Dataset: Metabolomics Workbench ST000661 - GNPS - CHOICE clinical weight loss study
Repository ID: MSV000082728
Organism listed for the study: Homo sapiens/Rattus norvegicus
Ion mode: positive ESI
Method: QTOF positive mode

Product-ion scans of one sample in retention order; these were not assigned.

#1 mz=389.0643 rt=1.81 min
Mass  RA
116.9690  36
134.9799  5
152.9897  2
195.0363  100
371.0547  15
389.0636  5

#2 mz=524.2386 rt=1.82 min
Mass  RA
86.0997  4
104.1085  20
105.1107  9
106.1106  4
125.0008  9
127.0078  3
181.0294  2
184.0735  100
185.0775  39
186.0793  25
340.2997  11
447.2734  3
504.3471  5
505.3450  23
506.3567  38

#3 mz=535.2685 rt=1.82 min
Mass  RA
59.0628  17
86.0960  1
104.1091  6
183.0382  1
184.0731  2
195.0348  2
414.9693  3
457.1921  12
475.2122  5
476.2285  13
535.2720  100

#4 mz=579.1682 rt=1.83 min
Mass  RA
89.0156  1
104.1098  1
117.0116  13
147.0207  2
223.0410  2
223.0569  4
271.1999  1
279.1103  2
335.1786  8
335.2040  3
433.1606  8
467.0571  3
549.1582  37
549.1953  4
579.1678  100

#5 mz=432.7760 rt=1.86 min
Mass  RA
86.0961  3
104.1091  9
112.9922  5
162.9488  11
184.0735  32
192.9572  6
240.0991  56
296.0522  13
321.2111  48
432.7791  100

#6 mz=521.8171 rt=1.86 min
Mass  RA
125.0056  18
184.0742  100
258.1068  5
339.2875  9
504.3440  97

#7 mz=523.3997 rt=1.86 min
Mass  RA
86.0985  4
104.1086  25
105.1119  7
125.0011  6
184.0742  100
185.0769  31
258.1103  2
340.2942  5
446.2745  2
505.3490  51
521.7056  7

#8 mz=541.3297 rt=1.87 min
Mass  RA
104.1087  9
125.0012  1
162.9491  2
184.0733  10
185.0785  4
219.1778  2
240.1010  2
321.2135  4
321.2287  1
339.2973  4
445.2726  1
457.2069  7
502.7881  1
504.2779  4
504.3450  11
505.3397  1
511.7953  5
523.3611  2
523.3875  1
539.6208  2
539.6487  2
541.3326  100

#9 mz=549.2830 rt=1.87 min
Mass  RA
59.0651  17
86.0961  1
162.9546  1
183.0421  1
184.0744  16
185.0749  4
229.0014  2
435.1670  5
489.2573  1
490.2339  6
490.2542  1
540.3469  1
549.2877  100

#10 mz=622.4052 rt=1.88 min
Mass  RA
86.1013  4
104.1093  7
125.0004  7
132.1120  2
184.0734  100
458.1997  5
496.3201  4
496.3468  3
506.2973  4
522.3579  3
562.3033  9
562.3273  9
620.3868  5

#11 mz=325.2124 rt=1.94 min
Mass  RA
127.0895  2
184.0737  2
184.0892  6
192.9758  2
223.1103  1
309.2183  4
325.2130  100

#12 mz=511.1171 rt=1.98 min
Mass  RA
86.0987  5
104.1082  23
125.0006  14
166.0617  3
184.0733  100
185.0762  8
258.1109  4
327.2910  8
328.2946  3
492.3440  28
493.3476  15

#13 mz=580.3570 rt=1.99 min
Mass  RA
104.1076  4
184.0732  31
504.3456  6
522.3560  100

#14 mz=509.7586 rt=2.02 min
Mass  RA
104.1097  7
125.0005  14
184.0732  100
258.1064  6
327.2909  5
433.2724  3
492.3476  58

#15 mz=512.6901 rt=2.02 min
Mass  RA
86.0990  6
87.1012  3
104.1077  30
105.1102  9
106.1120  4
125.0003  9
184.0732  100
185.0765  49
186.0773  37
328.2934  4
329.2966  4
492.3494  3
494.3524  64
510.7358  6

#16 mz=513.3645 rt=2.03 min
Mass  RA
87.1066  1
104.1078  4
105.1120  1
124.9999  1
184.0728  8
184.0987  1
185.0773  6
186.0772  8
187.0830  2
232.9830  1
259.1165  1
319.2037  1
393.1793  1
457.1535  15
495.3579  8
511.7240  1
513.3621  100

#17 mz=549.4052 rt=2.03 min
Mass  RA
59.0649  10
86.0982  4
104.1078  27
105.1115  8
124.9991  4
184.0732  100
185.0760  23
448.2824  3
472.2856  3
489.2424  3
490.2416  27
531.3642  40
547.6505  7
547.6976  4

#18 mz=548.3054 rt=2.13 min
Mass  RA
59.0639  100
60.0668  8
60.0834  11
86.0976  4
104.1083  24
119.0865  6
125.0006  5
184.0731  82
244.9994  5
321.0341  6
377.0902  20
433.1547  84
489.2372  35
489.2949  4
492.2307  10
492.2707  4
530.3642  24
531.2705  12
546.5576  4

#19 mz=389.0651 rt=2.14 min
Mass  RA
116.9684  33
134.9789  5
152.9890  3
195.0363  100
371.0539  17
389.0634  5

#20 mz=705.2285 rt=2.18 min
Mass  RA
217.0181  42
455.1290  9
455.1443  11
511.1912  58
511.2212  2
511.3522  6
511.3659  3
511.3968  4
542.2287  6
602.2358  4
645.3160  23
645.3419  5
705.2244  100

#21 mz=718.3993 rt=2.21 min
Mass  RA
184.0736  31
506.3615  3
524.3723  100
718.4015  21

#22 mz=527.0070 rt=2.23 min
Mass  RA
98.9855  2
125.0021  10
126.0033  6
184.0740  100
185.0761  52
186.0774  30
508.3590  29

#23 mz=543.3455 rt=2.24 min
Mass  RA
86.0982  1
104.1080  4
162.9486  2
181.0280  1
203.0483  1
240.1003  10
260.9267  1
286.9391  2
316.9499  1
323.2276  2
341.3073  9
346.0121  2
373.1986  3
447.2188  3
459.2188  3
477.2236  1
503.2398  1
506.2944  4
506.3611  3
513.8113  4
541.6293  3
543.3468  100

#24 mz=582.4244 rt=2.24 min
Mass  RA
184.0739  46
506.3639  4
524.3729  100
582.4247  10

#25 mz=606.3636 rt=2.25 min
Mass  RA
104.1083  5
146.9849  4
184.0750  17
217.0173  4
218.0231  4
240.0995  3
247.0260  2
266.0638  2
341.3063  4
350.0666  4
412.0504  6
487.2839  15
490.3174  6
506.3603  3
546.3511  77
547.2853  5
548.3723  3
548.3971  2
588.0662  2
588.3513  5
604.4530  5
606.3663  100

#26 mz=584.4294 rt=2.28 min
Mass  RA
104.1090  2
184.0738  26
185.0769  12
186.0780  8
508.3649  2
524.7089  3
525.3730  16
526.3771  100
546.3546  3
554.3381  9
584.4289  14

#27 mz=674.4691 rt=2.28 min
Mass  RA
104.1074  11
184.0721  27
185.0719  7
203.0054  7
262.0789  6
459.2157  6
487.2720  10
487.2888  6
491.3346  14
546.3427  100
557.1666  18
573.4200  12
614.1552  4
614.1773  40
615.3198  16
616.1787  56
616.2298  21
632.1658  7
633.4188  71
648.3149  7
651.4399  11
674.4727  27

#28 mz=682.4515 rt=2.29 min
Mass  RA
104.1088  9
146.9811  4
184.0739  6
341.2926  6
384.1805  3
447.2203  5
459.2190  5
487.2820  14
487.3032  4
502.7756  5
503.2446  10
506.2935  16
546.3530  32
553.8357  3
554.3347  75
562.3250  16
579.1763  3
605.1790  8
622.2766  10
622.3362  46
646.4064  5
682.4538  100

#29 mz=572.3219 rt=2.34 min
Mass  RA
104.1102  12
146.9802  22
184.0881  16
467.3423  26
513.2880  41
513.3030  92
554.3275  100
572.3226  29

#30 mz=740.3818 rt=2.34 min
Mass  RA
487.2770  17
546.3550  100

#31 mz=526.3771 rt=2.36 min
Mass  RA
86.0983  1
104.1085  7
105.1117  2
106.1129  1
125.0008  2
166.0634  1
184.0737  26
185.0768  12
186.0781  8
343.3114  1
449.2918  1
508.3674  14
524.7152  2
526.3782  100

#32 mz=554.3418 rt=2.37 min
Mass  RA
104.1086  9
184.0763  11
203.0044  7
203.0185  4
223.0870  2
262.0828  13
447.2179  5
487.3006  3
536.3335  3
537.1946  26
554.3345  100

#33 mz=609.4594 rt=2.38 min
Mass  RA
71.0750  1
86.0981  21
104.1084  1
184.0724  2
198.0893  2
538.3875  9
607.5405  2
609.4613  100

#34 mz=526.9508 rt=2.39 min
Mass  RA
60.0863  3
86.0987  8
104.1089  27
105.1109  10
106.1144  3
125.0008  12
126.0050  3
184.0735  100
185.0764  47
186.0782  36
343.3129  6
449.2933  5
508.3680  61
524.7035  5

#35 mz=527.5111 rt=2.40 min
Mass  RA
86.0982  6
104.1086  32
105.1118  15
106.1132  6
125.0002  8
127.0042  4
184.0737  100
185.0769  61
186.0783  73
187.0814  17
344.3127  6
450.3001  4
507.3629  6
509.3704  81
525.7153  11

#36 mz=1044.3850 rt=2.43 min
Mass  RA
506.3556  40
513.8105  100
524.3857  20
982.5703  83

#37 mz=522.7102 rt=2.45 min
Mass  RA
60.0824  2
86.0974  2
98.9873  3
104.1081  28
124.9987  7
166.0635  8
184.0735  100
184.9492  3
185.0778  3
192.9619  4
258.1062  2
459.2234  12
477.2191  6
477.2391  4
491.7976  14
500.7996  8
504.3531  36
506.3560  20
520.7239  3

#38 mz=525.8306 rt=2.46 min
Mass  RA
86.0984  6
104.1084  22
105.1117  6
125.0000  11
166.0628  3
184.0737  100
185.0767  26
258.1112  2
342.3100  5
448.2907  3
507.3650  43
523.7161  4

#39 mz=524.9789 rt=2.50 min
Mass  RA
86.0982  7
104.1080  24
125.0001  10
166.0624  3
184.0735  100
185.0764  3
258.1112  4
341.3054  7
447.2888  3
506.3622  49
507.3649  10
522.7153  6

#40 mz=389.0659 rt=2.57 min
Mass  RA
116.9693  33
134.9793  5
152.9890  3
195.0368  100
371.0562  17
389.0662  6

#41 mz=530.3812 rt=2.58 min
Mass  RA
86.1026  2
104.1098  5
161.0259  5
341.2971  6
347.3208  4
427.2864  11
471.3084  61
487.3115  5
530.3813  100

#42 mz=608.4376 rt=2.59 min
Mass  RA
86.1000  4
104.1074  4
124.9977  7
146.9839  3
184.0732  100
505.2243  5
513.2941  13
550.3870  91
591.3643  12
606.4844  4

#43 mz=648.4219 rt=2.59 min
Mass  RA
104.1074  1
124.9988  1
184.0738  28
465.3224  1
532.3115  1
588.3318  2
610.3309  1
648.4242  100

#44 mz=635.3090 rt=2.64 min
Mass  RA
104.1079  30
184.0790  100
581.2319  95
635.3176  99

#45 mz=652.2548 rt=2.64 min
Mass  RA
125.0007  33
184.0723  80
184.0841  65
581.2472  24
637.2747  100
637.3103  50

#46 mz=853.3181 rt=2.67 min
Mass  RA
195.0353  2
217.0180  36
659.2874  67
850.5950  1
853.3169  100

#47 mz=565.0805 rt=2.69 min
Mass  RA
116.9691  3
184.0727  3
195.0373  28
268.9526  3
310.9977  7
329.0085  15
371.0551  100
565.0839  6

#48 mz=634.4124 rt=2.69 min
Mass  RA
184.0725  30
195.0361  2
337.0144  3
393.0863  3
499.1616  3
517.2600  4
556.1489  4
560.3768  3
572.1932  2
576.3403  3
581.2646  9
617.1915  2
634.4100  100

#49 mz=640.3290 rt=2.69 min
Mass  RA
337.0265  2
338.0232  2
339.0261  4
340.0373  2
395.1006  5
471.1267  5
527.1840  21
528.1881  29
582.2554  3
582.3959  4
583.2495  33
584.2521  100
638.3000  2

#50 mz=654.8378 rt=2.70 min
Mass  RA
337.0260  5
393.0861  4
469.1192  2
525.1783  14
526.1830  2
581.2440  49
582.2457  9
637.3063  100
638.3084  29

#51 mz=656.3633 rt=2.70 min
Mass  RA
526.1868  4
527.1863  8
582.2467  10
583.2504  33
638.3102  4
639.3123  100

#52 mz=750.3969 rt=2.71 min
Mass  RA
114.0934  22
581.2441  5
581.2585  2
637.3032  27
700.4402  4
735.2716  3
750.3871  100

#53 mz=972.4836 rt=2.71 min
Mass  RA
581.2415  11
637.3056  100
654.3329  24
972.4821  21

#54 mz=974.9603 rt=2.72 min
Mass  RA
581.2485  10
637.3054  100
638.3188  4
639.3180  3
654.3349  18
659.2867  73
966.4518  4
974.9630  90

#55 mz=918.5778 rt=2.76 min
Mass  RA
184.0744  3
281.1623  2
282.1566  2
282.2838  3
393.0833  3
525.1771  3
525.2010  2
562.3176  2
581.2396  22
600.3145  2
637.3077  77
647.3067  2
664.4182  3
831.3198  4
838.2354  2
858.3594  2
858.5424  2
859.4919  5
882.5107  2
900.5705  4
918.5715  100

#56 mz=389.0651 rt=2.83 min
Mass  RA
116.9690  32
134.9791  5
152.9897  3
195.0365  100
371.0544  17
389.0650  5

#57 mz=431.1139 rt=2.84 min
Mass  RA
116.9686  26
134.9780  5
195.0362  72
237.0828  100
431.1129  6

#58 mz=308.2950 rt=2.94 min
Mass  RA
55.0567  4
67.0557  2
81.0737  2
83.0865  2
95.0844  4
109.1069  4
116.9690  25
133.1010  3
135.1149  7
137.1342  7
195.0369  13
212.1996  3
266.1839  7
273.2551  13
291.2729  60
308.2993  100

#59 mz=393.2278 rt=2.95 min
Mass  RA
57.0715  3
57.0800  4
69.0702  4
71.0860  4
71.0936  5
97.0671  4
113.1342  4
115.0747  5
149.0232  100
167.0341  11
167.0489  2
195.0330  25
217.0144  3
232.9826  10
261.1481  10
280.1941  4
293.0065  5
332.8701  3
358.2703  6
376.2558  30
376.2838  10

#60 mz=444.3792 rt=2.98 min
Mass  RA
59.0643  100
184.0764  9
195.0384  5
444.3784  67
